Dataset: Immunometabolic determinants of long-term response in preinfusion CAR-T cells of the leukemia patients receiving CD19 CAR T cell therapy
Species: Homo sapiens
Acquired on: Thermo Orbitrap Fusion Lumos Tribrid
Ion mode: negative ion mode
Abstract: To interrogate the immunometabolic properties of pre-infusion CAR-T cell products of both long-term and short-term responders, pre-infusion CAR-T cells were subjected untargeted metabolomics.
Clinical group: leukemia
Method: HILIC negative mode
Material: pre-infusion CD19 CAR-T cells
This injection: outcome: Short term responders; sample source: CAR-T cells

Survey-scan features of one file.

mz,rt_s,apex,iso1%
202.1056,474,6.4e4,-
115.0037,474,6.1e4,-
213.1493,474,5.2e4,-
430.1565,474,3.9e4,-
297.2435,474,3.6e4,-
144.9919,474,3.1e4,-
237.9504,474,2.8e4,-
112.9992,474,2.7e5,-
115.0401,474,2.0e5,-
91.0302,474,1.3e5,-
202.4756,474,7.8e4,-
345.0793,474,3.2e4,-
202.0493,475,1.2e5,-
202.0452,475,1.0e5,-
202.1089,475,6.8e4,-
202.0387,475,6.4e4,-
202.1156,475,5.3e4,-
460.1672,475,3.0e5,-
587.1595,475,3.4e4,-
128.0353,476,1.6e5,-
415.1093,476,1.1e5,23
459.1355,476,6.7e4,-
429.1249,476,3.0e4,-
163.0250,476,3.0e4,-
406.1093,476,7.9e4,-
403.1348,476,7.2e4,-
120.0166,476,3.5e4,-
202.0580,477,1.9e5,-
99.0087,477,1.1e5,-
202.4720,477,9.1e4,-
565.1361,477,7.5e4,16
199.0231,477,7.1e4,-
363.0909,477,6.2e4,-
387.1144,477,6.1e4,-
455.1017,477,5.6e4,-
461.1705,477,5.2e4,-
433.1196,477,4.5e4,-
705.2071,477,4.4e4,-
479.0530,477,4.1e4,-
285.9995,477,4.1e4,-
89.8135,477,3.9e4,-
543.0457,477,3.6e4,-
481.1177,477,3.3e4,-
683.2256,477,2.4e5,28
505.1149,477,1.4e5,17
461.0424,477,1.2e5,-
417.1249,477,9.9e4,17
202.1025,477,9.3e4,-
439.0857,477,7.9e4,-
765.2291,477,7.5e4,35
459.0886,477,4.2e4,-
587.1181,477,4.0e4,-
465.0680,477,4.0e4,-
539.0198,477,3.9e4,-
399.0675,477,3.5e4,-
202.0518,478,1.1e5,-
383.0651,478,3.4e4,-
381.0872,478,3.0e4,-
653.2151,478,2.7e4,-
129.0557,479,1.7e5,-
202.0549,479,1.7e5,-
202.0994,479,1.4e5,-
288.9955,479,9.6e4,-
344.1167,479,4.6e4,-
105.0193,479,3.6e4,-
191.1076,479,3.3e4,-
380.0859,479,1.4e5,-
74.0247,479,1.3e5,-
201.6849,479,1.2e5,-
205.2065,479,3.3e4,-
178.2911,480,5.2e4,-
121.0445,480,2.6e5,-
145.0142,480,4.9e4,-
172.0361,482,1.4e5,16
74.0247,482,1.2e5,-
156.0277,482,4.7e4,-
202.1168,482,3.4e4,-
99.0087,483,9.4e4,-
202.0419,483,5.3e4,-
299.0066,483,3.0e4,-
119.0250,483,3.7e4,-
391.9082,483,3.6e4,-
116.0254,484,1.8e5,-
202.0517,484,7.6e4,-
112.9992,484,2.6e5,-
374.8943,485,2.3e5,-
338.9639,485,1.1e5,-
321.0492,485,8.4e4,-
394.9048,485,7.0e4,29
456.8432,485,4.5e4,-
96.9696,485,1.7e5,-
434.8610,485,1.5e5,-
392.8508,485,5.6e4,-
438.9232,485,3.5e4,-
494.8279,485,3.4e4,35
132.0302,485,3.4e4,-
516.8098,485,3.3e4,-
189.0401,485,3.2e4,-
454.8717,485,2.6e4,-
146.9659,486,2.0e5,-
